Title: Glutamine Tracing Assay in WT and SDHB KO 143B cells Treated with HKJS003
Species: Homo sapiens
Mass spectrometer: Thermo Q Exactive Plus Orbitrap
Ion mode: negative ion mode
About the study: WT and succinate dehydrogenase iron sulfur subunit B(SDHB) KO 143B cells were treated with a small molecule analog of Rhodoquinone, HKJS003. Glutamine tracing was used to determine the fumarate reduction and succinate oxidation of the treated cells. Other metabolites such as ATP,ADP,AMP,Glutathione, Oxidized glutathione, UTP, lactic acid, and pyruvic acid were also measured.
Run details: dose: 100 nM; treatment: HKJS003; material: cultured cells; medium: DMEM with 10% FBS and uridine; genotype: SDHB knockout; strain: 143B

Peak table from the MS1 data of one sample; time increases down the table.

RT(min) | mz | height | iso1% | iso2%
7.07 | 220.007 | 8.4e4 | - | -
7.07 | 174.954 | 8.1e4 | - | -
7.07 | 206.163 | 5.1e4 | - | -
7.09 | 94.003 | 1.8e5 | - | -
7.09 | 117.019 | 1.3e5 | - | -
7.09 | 228.932 | 7.6e4 | - | -
7.09 | 122.966 | 7.0e4 | - | -
7.09 | 84.027 | 7.0e4 | - | -
7.09 | 141.066 | 5.4e4 | - | -
7.09 | 180.077 | 5.3e4 | - | -
7.12 | 162.959 | 1.9e5 | - | -
7.12 | 115.014 | 9.6e4 | - | -
7.12 | 180.957 | 6.5e4 | - | -
7.14 | 141.091 | 8.5e4 | - | -
7.14 | 149.054 | 7.6e4 | - | -
7.14 | 194.939 | 7.4e4 | - | -
7.14 | 315.094 | 6.3e4 | - | -
7.14 | 491.233 | 5.7e4 | 27 | -
7.14 | 169.086 | 5.3e4 | - | -
7.16 | 242.052 | 4.2e5 | - | -
7.16 | 135.019 | 7.7e4 | - | -
7.16 | 76.987 | 6.5e4 | - | -
7.16 | 132.029 | 5.2e4 | - | -
7.16 | 369.099 | 5.1e4 | - | -
7.17 | 505.249 | 5.3e4 | 31 | -
7.19 | 71.013 | 3.0e5 | - | -
7.19 | 153.016 | 1.3e5 | - | -
7.21 | 113.023 | 3.8e5 | - | -
7.21 | 143.034 | 1.8e5 | - | -
7.21 | 162.040 | 9.9e4 | - | -
7.21 | 342.120 | 8.9e4 | 15 | -
7.21 | 159.102 | 5.2e4 | - | -
7.21 | 145.086 | 5.2e4 | - | -
7.24 | 255.822 | 7.9e4 | - | -
7.24 | 282.111 | 6.2e4 | - | -
7.24 | 125.023 | 5.8e4 | - | -
7.26 | 119.946 | 8.6e4 | - | -
7.26 | 257.819 | 6.2e4 | - | -
7.26 | 192.988 | 5.8e4 | - | -
7.28 | 366.109 | 3.9e5 | - | -
7.28 | 322.083 | 2.1e5 | - | -
7.28 | 74.992 | 9.9e4 | - | -
7.28 | 167.836 | 9.8e4 | - | -
7.28 | 221.997 | 6.8e4 | - | -
7.28 | 83.013 | 6.1e4 | - | -
7.28 | 155.107 | 5.5e4 | - | -
7.28 | 97.028 | 5.0e4 | - | -
7.31 | 258.982 | 4.3e5 | - | -
7.31 | 197.807 | 4.0e5 | - | -
7.31 | 161.045 | 3.7e5 | - | -
7.31 | 173.092 | 3.6e5 | - | -
7.31 | 169.833 | 1.7e5 | - | -
7.31 | 383.115 | 7.8e4 | - | -
7.31 | 171.831 | 7.7e4 | - | -
7.31 | 224.980 | 6.6e4 | - | -
7.31 | 164.835 | 6.4e4 | - | -
7.31 | 151.039 | 5.7e4 | - | -
7.31 | 254.105 | 5.1e4 | - | -
7.33 | 260.980 | 4.5e5 | 8 | -
7.33 | 102.055 | 2.1e5 | - | -
7.33 | 199.804 | 1.7e5 | - | -
7.33 | 139.014 | 7.5e4 | - | -
7.33 | 127.075 | 6.1e4 | - | -
7.33 | 233.078 | 5.8e4 | - | -
7.33 | 99.008 | 5.8e4 | - | -
7.36 | 310.062 | 3.1e5 | - | -
7.36 | 136.891 | 2.4e5 | - | -
7.36 | 335.050 | 1.2e5 | - | -
7.36 | 135.894 | 9.6e4 | - | -
7.36 | 172.830 | 7.6e4 | - | -
7.36 | 99.044 | 5.8e4 | - | -
7.36 | 94.992 | 5.7e4 | - | -
7.36 | 197.083 | 5.2e4 | - | -
7.36 | 248.945 | 6.3e4 | - | -
7.38 | 378.098 | 2.5e5 | - | -
7.38 | 166.012 | 1.8e5 | - | -
7.38 | 471.080 | 1.2e5 | 17 | -
7.38 | 140.071 | 1.0e5 | - | -
7.38 | 290.089 | 9.1e4 | - | -
7.38 | 148.062 | 6.6e4 | - | -
7.38 | 252.884 | 5.9e4 | - | -
7.38 | 74.961 | 5.7e4 | - | -
7.38 | 246.947 | 5.2e4 | - | -
7.38 | 305.045 | 2.4e5 | 14 | -
7.38 | 254.882 | 6.8e4 | - | -
7.38 | 470.083 | 5.8e4 | - | -
7.40 | 318.010 | 2.2e5 | - | -
7.40 | 168.018 | 2.0e5 | - | -
7.40 | 360.011 | 1.9e5 | - | -
7.40 | 78.958 | 1.4e5 | - | -
7.40 | 144.029 | 1.4e5 | - | -
7.40 | 170.832 | 1.1e5 | - | -
7.40 | 205.052 | 1.0e5 | - | -
7.40 | 369.121 | 8.6e4 | - | -
7.40 | 209.787 | 7.6e4 | - | -
7.40 | 364.954 | 6.5e4 | - | -
7.40 | 316.981 | 6.1e4 | - | -
7.43 | 209.934 | 3.9e5 | - | -
7.43 | 303.002 | 2.8e5 | - | -
7.43 | 211.001 | 2.2e5 | - | -
7.43 | 239.004 | 1.7e5 | - | -
7.43 | 245.114 | 1.6e5 | - | -
7.43 | 211.931 | 1.6e5 | - | -
7.43 | 253.121 | 1.5e5 | - | -
7.43 | 154.946 | 1.5e5 | - | -
7.43 | 201.088 | 1.0e5 | - | -
7.43 | 362.957 | 1.0e5 | - | -
7.43 | 438.985 | 8.6e4 | - | -
7.43 | 171.077 | 8.6e4 | - | -
7.43 | 212.928 | 8.4e4 | - | -
7.43 | 277.104 | 5.6e4 | - | -
7.43 | 284.115 | 1.7e5 | - | -
7.43 | 328.169 | 8.2e4 | 21 | -
7.45 | 172.957 | 4.3e5 | - | -
7.45 | 168.831 | 2.7e5 | - | -
7.45 | 193.013 | 2.3e5 | - | -
7.45 | 152.883 | 2.1e5 | - | -
7.45 | 329.923 | 1.9e5 | - | -
7.45 | 268.801 | 1.7e5 | - | -
7.45 | 200.806 | 1.2e5 | - | -
7.45 | 304.999 | 9.6e4 | - | -
7.45 | 342.077 | 9.4e4 | - | -
7.45 | 154.880 | 9.1e4 | - | -
7.45 | 146.862 | 8.3e4 | - | -
7.45 | 259.059 | 7.2e4 | - | -
7.45 | 365.889 | 5.5e4 | - | -
7.45 | 390.886 | 5.1e4 | - | -
7.46 | 287.912 | 1.7e5 | - | -
7.46 | 251.128 | 9.0e4 | - | -
7.46 | 383.143 | 7.4e4 | - | -
7.46 | 556.965 | 6.7e4 | - | -
7.48 | 192.051 | 3.5e5 | - | -
7.48 | 169.097 | 2.7e5 | - | -
7.48 | 136.877 | 2.6e5 | - | -
7.48 | 138.874 | 2.5e5 | - | -
7.48 | 97.003 | 2.1e5 | - | -
7.48 | 152.046 | 2.1e5 | - | -
7.48 | 150.886 | 2.0e5 | - | -
7.48 | 306.077 | 1.5e5 | - | -
7.48 | 140.046 | 1.5e5 | - | -
7.48 | 349.017 | 1.4e5 | - | -
7.48 | 270.798 | 1.3e5 | - | -
7.48 | 132.019 | 1.3e5 | - | -
7.48 | 193.073 | 1.2e5 | - | -
7.48 | 198.809 | 1.2e5 | - | -
7.48 | 195.010 | 1.1e5 | - | -
7.48 | 174.067 | 1.1e5 | - | -
7.48 | 135.055 | 1.1e5 | - | -
7.48 | 232.094 | 1.0e5 | - | -
7.48 | 266.804 | 1.0e5 | - | -
7.48 | 107.037 | 9.9e4 | - | -
7.48 | 155.035 | 9.6e4 | - | -
7.48 | 188.093 | 9.2e4 | - | -
7.48 | 275.935 | 9.1e4 | - | -
7.48 | 119.060 | 8.7e4 | - | -
7.48 | 232.084 | 8.6e4 | - | -
7.48 | 116.003 | 8.6e4 | - | -
7.48 | 289.909 | 8.6e4 | - | -
7.48 | 152.072 | 7.9e4 | - | -
7.48 | 176.046 | 7.9e4 | - | -
7.48 | 426.994 | 7.7e4 | - | -
7.48 | 110.925 | 7.4e4 | - | -
7.48 | 271.040 | 6.7e4 | - | -
7.48 | 230.068 | 6.4e4 | - | -
7.48 | 227.069 | 6.4e4 | - | -
7.48 | 244.084 | 5.8e4 | - | -
7.48 | 304.016 | 5.6e4 | - | -
7.48 | 226.109 | 5.2e4 | - | -
7.48 | 340.963 | 2.0e5 | 24 | 24
7.48 | 302.990 | 1.4e5 | - | -
7.48 | 406.903 | 1.4e5 | 23 | 15
7.48 | 337.898 | 7.2e4 | - | -
7.48 | 380.906 | 5.6e4 | - | -
7.50 | 114.030 | 4.1e5 | - | -
7.50 | 276.932 | 3.4e5 | - | -
7.50 | 78.958 | 3.2e5 | - | -
7.50 | 145.061 | 2.9e5 | - | -
7.50 | 338.966 | 2.5e5 | - | -
7.50 | 311.912 | 2.2e5 | - | -
7.50 | 157.907 | 1.9e5 | - | -
7.50 | 252.055 | 1.7e5 | - | -
7.50 | 174.946 | 1.4e5 | - | -
7.50 | 210.842 | 1.1e5 | - | -
7.50 | 244.167 | 8.4e4 | - | -
7.50 | 140.872 | 8.4e4 | - | -
7.50 | 141.030 | 8.3e4 | - | -
7.50 | 172.028 | 7.7e4 | - | -
7.50 | 335.903 | 7.5e4 | - | -
7.50 | 304.987 | 6.8e4 | - | -
7.50 | 190.892 | 6.5e4 | - | -
7.50 | 315.905 | 5.8e4 | - | -
7.50 | 249.024 | 5.5e4 | - | -
7.50 | 326.092 | 5.3e4 | - | -
7.50 | 221.049 | 5.1e4 | - | -
7.52 | 363.023 | 3.6e5 | - | -
7.52 | 314.906 | 3.5e5 | - | -
7.52 | 313.909 | 2.1e5 | - | -
7.52 | 420.109 | 1.8e5 | - | -
7.52 | 182.074 | 1.7e5 | - | -
7.52 | 311.094 | 1.6e5 | - | -
